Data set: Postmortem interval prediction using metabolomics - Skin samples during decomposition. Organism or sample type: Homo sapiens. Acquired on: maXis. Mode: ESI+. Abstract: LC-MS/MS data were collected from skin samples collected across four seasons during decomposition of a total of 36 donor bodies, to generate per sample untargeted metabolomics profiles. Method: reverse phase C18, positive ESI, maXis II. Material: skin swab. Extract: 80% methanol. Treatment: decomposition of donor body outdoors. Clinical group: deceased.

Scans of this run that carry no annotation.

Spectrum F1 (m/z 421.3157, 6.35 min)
227.1999/100
228.2010/20
419.2777/12
419.2333/6
239.1495/5
227.1360/4

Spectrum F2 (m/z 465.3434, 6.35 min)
227.1984/100
463.2995/14
228.1986/11
227.1431/5
89.0611/5
463.2336/3
177.1113/3

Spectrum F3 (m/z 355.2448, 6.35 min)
355.2427/100
177.0896/49
163.0686/26
105.0340/13
353.2640/8
141.1380/5
191.0970/5
119.0240/5
139.1436/5
98.9737/4

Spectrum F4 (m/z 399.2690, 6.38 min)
399.2713/100
163.0755/20
397.2396/8
164.0741/4
271.1560/4
269.0866/3
397.2720/3
279.2326/2
381.2546/2
151.0726/2

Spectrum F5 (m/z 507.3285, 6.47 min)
507.3280/100
227.2003/27
133.0872/3
228.2060/3
177.1116/3
505.3120/3
421.1941/2
258.1599/2
189.1548/2
488.3652/2

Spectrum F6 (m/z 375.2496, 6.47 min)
375.2508/100
227.2027/11
355.2722/6
163.0716/4
355.3230/4
315.1079/3
356.2568/3
163.1516/3
167.1076/3
125.8639/3

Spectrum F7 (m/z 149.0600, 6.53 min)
149.0600/100
105.0364/20

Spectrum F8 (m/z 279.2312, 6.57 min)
187.1393/100
183.1276/86
107.0866/83
91.0523/82
234.1378/79
233.1328/77
109.0992/71
81.0704/70
262.2214/70
111.0901/64

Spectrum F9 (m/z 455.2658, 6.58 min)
269.0611/100
325.1267/51
223.0585/44
325.1076/43
251.0525/34
453.2855/30
270.0647/25
183.0638/25
179.0695/23
205.0501/22

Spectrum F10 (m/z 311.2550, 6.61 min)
311.2536/100
127.0993/29
98.9896/27
293.2169/26
155.0271/23
173.1276/23
193.1357/23
309.1611/23
157.1245/23
267.0651/22

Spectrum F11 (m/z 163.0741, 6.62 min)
163.0733/100
105.0340/41
105.0079/10
106.9158/3

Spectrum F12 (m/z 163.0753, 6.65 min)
163.0752/100
105.0343/43

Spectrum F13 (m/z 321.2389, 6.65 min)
321.2383/100
98.9837/43
319.2219/6
181.0524/6
271.2260/5
181.1152/5
305.2587/5
111.1226/5
118.9983/4
211.1157/4

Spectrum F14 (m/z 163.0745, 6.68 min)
163.0758/100
105.0352/31

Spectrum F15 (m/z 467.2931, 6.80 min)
227.2005/100
255.2323/58
467.2883/40
228.1980/17
133.0881/13
256.2396/12
89.0563/9
449.3085/9
295.2245/9
464.2719/8

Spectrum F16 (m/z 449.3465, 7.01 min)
255.2289/100
447.2722/55
256.2368/26
449.3449/8
257.2374/6
447.1711/4
255.1475/3

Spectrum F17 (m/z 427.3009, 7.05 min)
427.3017/100
225.0757/21
299.1495/13
281.1334/11
425.2909/6
167.0710/5
179.0656/5
180.9972/5
387.1802/4
207.0119/4

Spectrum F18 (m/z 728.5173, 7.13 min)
171.1387/100
728.5120/71
227.1987/15
199.1574/12
269.2484/10
177.1203/9
228.1993/9
725.4510/9
337.1115/9
381.2348/8

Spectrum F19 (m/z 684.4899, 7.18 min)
353.2609/100
337.1026/81
171.1371/72
98.9872/42
684.4878/36
351.2676/33
338.1097/28
172.1434/23
365.1309/20
269.2416/19

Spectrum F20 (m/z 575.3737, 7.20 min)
575.3743/100
365.1387/47
337.1040/30
262.1179/13
573.3913/12
261.1133/10
338.0990/8
573.3221/5
366.1264/5
337.0410/4

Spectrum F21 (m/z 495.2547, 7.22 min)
495.2530/100
439.1888/25
383.1273/11
255.2318/9
493.3214/9
227.1984/7
255.1991/5
384.1300/5
339.2940/5
493.3688/4

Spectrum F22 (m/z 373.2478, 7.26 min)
373.2454/100
106.0857/29
371.2269/14
311.2949/12
155.1459/6
233.0835/5
89.0746/5
233.0955/5
265.2531/4
149.0328/4

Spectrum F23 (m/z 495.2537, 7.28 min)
495.2524/100
441.1971/9
385.1452/8
439.1801/7
383.1315/4
440.1974/3
493.3542/2
101.0553/2
269.1385/2
479.3979/2

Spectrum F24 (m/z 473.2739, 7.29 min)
471.3350/100
317.1562/70
287.0736/60
373.2198/60
315.1456/45
371.2003/44
231.0116/43
343.1191/34
269.0590/26
315.1075/24

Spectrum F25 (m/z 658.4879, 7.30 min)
658.4841/100
655.4415/11
655.4097/7
656.4154/6
227.2006/4
351.2440/2
256.2303/2
257.2246/2
149.0644/2
273.1273/2

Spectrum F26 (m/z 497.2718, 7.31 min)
497.2703/100
495.2610/30
441.2016/26
245.1378/7
311.2647/6
481.3260/6
441.1523/5
442.2048/5
385.1552/5
227.1249/4

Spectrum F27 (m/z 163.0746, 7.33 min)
163.0757/100
105.0309/11

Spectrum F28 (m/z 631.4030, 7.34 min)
631.4005/100
629.4465/3
629.4079/3
628.4250/2
585.3972/2
255.2338/2
628.3736/2
89.0639/1
256.2311/1
323.1185/1

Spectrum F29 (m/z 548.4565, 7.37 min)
310.3098/100
548.4542/57
311.3117/43
337.1011/23
545.3472/23
282.1873/11
227.2026/10
338.1123/10
387.2706/8
310.2372/7

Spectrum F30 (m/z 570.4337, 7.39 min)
570.4340/100
309.2784/31
227.2010/18
309.0597/18
567.3973/14
568.3944/13
215.1089/11
567.3463/11
201.0546/10
133.0891/9
